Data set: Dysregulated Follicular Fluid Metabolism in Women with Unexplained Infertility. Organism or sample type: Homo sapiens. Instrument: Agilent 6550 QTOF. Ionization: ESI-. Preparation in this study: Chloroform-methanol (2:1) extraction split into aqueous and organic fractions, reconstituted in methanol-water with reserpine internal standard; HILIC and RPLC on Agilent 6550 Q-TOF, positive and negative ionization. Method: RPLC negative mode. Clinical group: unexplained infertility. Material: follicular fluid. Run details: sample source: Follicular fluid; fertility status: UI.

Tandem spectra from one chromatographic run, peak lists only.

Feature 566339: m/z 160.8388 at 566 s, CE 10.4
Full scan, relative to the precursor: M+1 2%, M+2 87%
(109.0159 4)
(116.9191 14)
(118.0201 55)
(160.8349 100)

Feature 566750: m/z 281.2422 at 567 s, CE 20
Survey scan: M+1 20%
(134.9842 4)
(138.9934 4)
(178.9878 6)
(194.9828 6)
(197.0217 15)
(214.9774 4)
(221.0025 4)
(232.9678 4)
(238.9905 4)
(239.0296 8)
(240.0013 5)
(260.9741 5)
(268.9380 5)
(281.2409 100)

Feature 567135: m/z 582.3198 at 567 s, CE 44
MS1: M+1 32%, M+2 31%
(152.9882 7)
(168.0334 6)
(224.0488 8)
(224.0674 12)
(242.0764 5)
(305.2417 8)
(307.2574 100)
(308.2087 6)
(308.2585 20)
(309.2659 7)
(310.2806 5)

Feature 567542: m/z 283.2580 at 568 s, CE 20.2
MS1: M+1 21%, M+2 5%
(105.9937 3)
(113.0592 4)
(166.9756 4)
(178.9803 7)
(189.9928 5)
(195.0455 3)
(197.9597 3)
(215.9690 5)
(216.9790 5)
(239.0067 4)
(239.0276 7)
(256.0300 4)
(264.9713 3)
(283.2568 100)

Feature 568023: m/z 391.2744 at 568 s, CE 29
(112.9865 8)
(130.0824 98)
(152.9841 8)
(172.9969 7)
(205.1522 7)
(242.9794 8)
(255.2270 100)
(256.2317 14)
(279.0001 8)
(287.2377 10)
(347.2882 23)
(349.2505 6)
(349.2928 6)
(352.9231 10)

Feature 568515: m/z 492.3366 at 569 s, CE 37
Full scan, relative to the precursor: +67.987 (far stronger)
(152.9772 5)
(152.9926 7)
(162.8372 4)
(168.0388 55)
(224.0585 14)
(269.2412 100)
(270.2445 23)
(283.2571 5)
(284.9731 5)
(403.2558 22)
(404.2600 5)
(421.2684 6)

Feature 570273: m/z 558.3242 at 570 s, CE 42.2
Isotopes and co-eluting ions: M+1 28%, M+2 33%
(224.0626 7)
(283.2594 100)
(284.2610 19)

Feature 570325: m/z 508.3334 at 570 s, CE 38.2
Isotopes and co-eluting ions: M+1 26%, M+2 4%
(168.0395 4)
(224.0621 8)
(283.2581 100)
(284.2616 19)

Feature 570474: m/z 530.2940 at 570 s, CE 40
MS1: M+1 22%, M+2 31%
(224.0656 10)
(255.2271 100)
(256.2293 18)

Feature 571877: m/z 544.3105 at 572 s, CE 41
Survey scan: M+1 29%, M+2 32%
(168.0369 15)
(224.0669 17)
(269.2423 100)
(270.2460 21)
(492.3370 5)

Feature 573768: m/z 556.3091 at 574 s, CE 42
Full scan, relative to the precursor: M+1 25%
(224.0651 9)
(281.2433 4)
(283.2589 100)
(284.2622 17)

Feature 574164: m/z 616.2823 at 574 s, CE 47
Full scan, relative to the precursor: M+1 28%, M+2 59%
(108.9897 46)
(128.0731 36)
(152.9922 96)
(154.8879 62)
(158.9590 36)
(162.9744 37)
(218.9062 55)
(256.9622 49)
(283.2632 100)
(303.2332 43)
(311.0078 43)
(360.9856 38)
(395.9398 47)
(395.9948 38)

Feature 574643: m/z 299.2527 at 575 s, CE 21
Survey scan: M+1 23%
(152.9928 19)
(156.9934 22)
(161.0125 19)
(182.9899 24)
(230.9795 23)
(238.9827 15)
(240.9797 16)
(252.2391 15)
(253.2048 54)
(253.2500 98)
(254.2024 29)
(254.2421 46)
(255.0013 14)
(299.2521 100)

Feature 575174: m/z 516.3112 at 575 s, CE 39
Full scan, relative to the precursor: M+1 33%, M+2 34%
(152.9883 6)
(160.8351 7)
(168.0382 100)
(224.0671 22)
(239.2307 11)
(242.2148 10)
(377.1913 12)
(377.2395 35)
(378.2476 8)
(395.2502 10)
(466.3227 72)
(467.2826 12)
(467.3231 27)
(483.3605 6)

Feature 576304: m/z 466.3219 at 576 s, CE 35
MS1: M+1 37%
(139.9975 21)
(152.9888 14)
(162.8389 12)
(168.0384 100)
(278.9836 17)
(350.2687 12)
(377.2295 12)
(405.2728 15)
(423.3770 19)
(425.3632 15)
(448.3509 17)
(449.3083 13)
(449.3587 32)
(466.3180 61)

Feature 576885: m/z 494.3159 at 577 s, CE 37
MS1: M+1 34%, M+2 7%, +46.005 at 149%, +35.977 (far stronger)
(168.0389 9)
(204.9877 6)
(224.0599 17)
(255.2302 7)
(269.2425 100)
(270.2089 6)
(270.2458 25)
(271.2355 7)
(283.2550 11)
(297.2737 8)
(303.0034 7)
(326.9643 6)
(352.9797 8)
(405.2603 6)

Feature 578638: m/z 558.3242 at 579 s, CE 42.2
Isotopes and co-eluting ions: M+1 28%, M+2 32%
(224.0644 11)
(283.2589 100)
(284.2631 18)

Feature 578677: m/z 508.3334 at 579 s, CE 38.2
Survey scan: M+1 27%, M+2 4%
(224.0666 10)
(283.2588 100)
(284.2625 24)

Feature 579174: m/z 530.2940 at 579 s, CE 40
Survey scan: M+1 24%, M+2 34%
(168.0368 5)
(224.0621 7)
(255.2272 100)
(256.2292 18)

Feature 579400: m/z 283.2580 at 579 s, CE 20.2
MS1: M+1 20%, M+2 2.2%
(126.9997 4)
(148.9843 7)
(196.0297 3)
(202.9896 5)
(216.9734 4)
(239.0328 6)
(240.0311 4)
(244.9593 3)
(245.9848 3)
(258.9199 2)
(264.9825 3)
(265.1979 2)
(266.9574 4)
(283.2584 100)

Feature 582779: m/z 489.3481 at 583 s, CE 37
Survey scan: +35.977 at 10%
(101.0237 24)
(152.9919 31)
(167.1021 25)
(168.0401 100)
(195.1011 37)
(224.0546 26)
(224.0665 23)
(319.2608 45)
(333.2534 34)
(375.2794 30)
(403.2606 48)
(445.3159 24)
(473.3541 43)
(489.3543 31)

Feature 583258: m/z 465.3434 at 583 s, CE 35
(140.0068 64)
(152.9826 61)
(167.1032 57)
(168.0391 75)
(196.0241 64)
(269.2002 63)
(279.2305 66)
(307.2247 66)
(349.2612 67)
(421.3623 100)
(422.3665 61)
(423.3705 70)
(447.3378 74)
(449.3405 90)

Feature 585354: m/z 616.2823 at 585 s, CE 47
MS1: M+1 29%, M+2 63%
(109.9702 55)
(112.9808 47)
(144.9904 29)
(176.1065 27)
(224.0551 35)
(231.0484 28)
(283.2373 54)
(283.2599 100)
(297.0035 30)
(388.9789 29)
(451.9698 32)
(452.9159 30)
(498.9508 27)
(519.9404 34)

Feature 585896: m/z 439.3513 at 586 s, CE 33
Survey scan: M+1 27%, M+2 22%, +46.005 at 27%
(130.0852 7)
(141.1255 20)
(152.9936 13)
(159.0966 7)
(160.8396 7)
(171.0935 10)
(185.1135 100)
(186.1166 7)
(187.1292 14)
(215.1472 7)
(215.1629 8)
(279.2264 25)
(281.2391 14)
(297.2387 20)

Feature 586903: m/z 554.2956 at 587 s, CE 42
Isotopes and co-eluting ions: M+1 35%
(224.0642 8)
(283.2585 100)

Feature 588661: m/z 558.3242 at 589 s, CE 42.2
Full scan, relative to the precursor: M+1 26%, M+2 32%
(224.0638 12)
(283.2588 100)
(284.2631 18)

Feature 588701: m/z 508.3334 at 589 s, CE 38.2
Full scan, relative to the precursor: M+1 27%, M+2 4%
(168.0392 5)
(224.0644 8)
(283.2582 100)
(284.2609 18)

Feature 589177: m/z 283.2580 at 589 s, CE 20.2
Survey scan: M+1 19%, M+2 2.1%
(136.9949 2)
(165.1658 4)
(166.9866 3)
(178.9879 3)
(182.0049 3)
(195.0410 3)
(197.9597 3)
(211.0289 4)
(212.0064 4)
(220.9854 3)
(236.9884 3)
(240.0251 3)
(264.9874 3)
(283.2579 100)

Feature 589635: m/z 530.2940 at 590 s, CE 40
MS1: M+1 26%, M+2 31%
(168.0387 6)
(224.0642 10)
(255.2269 100)
(256.2291 18)

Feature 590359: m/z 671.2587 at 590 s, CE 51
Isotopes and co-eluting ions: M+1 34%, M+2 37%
(101.0043 42)
(146.8591 76)
(148.8610 100)
(166.9952 24)
(195.0798 21)
(226.9773 21)
(240.1009 24)
(340.9798 33)
(364.9891 26)
(368.9789 26)
(370.9436 22)
(401.9889 21)
(469.9381 22)
(513.0082 21)
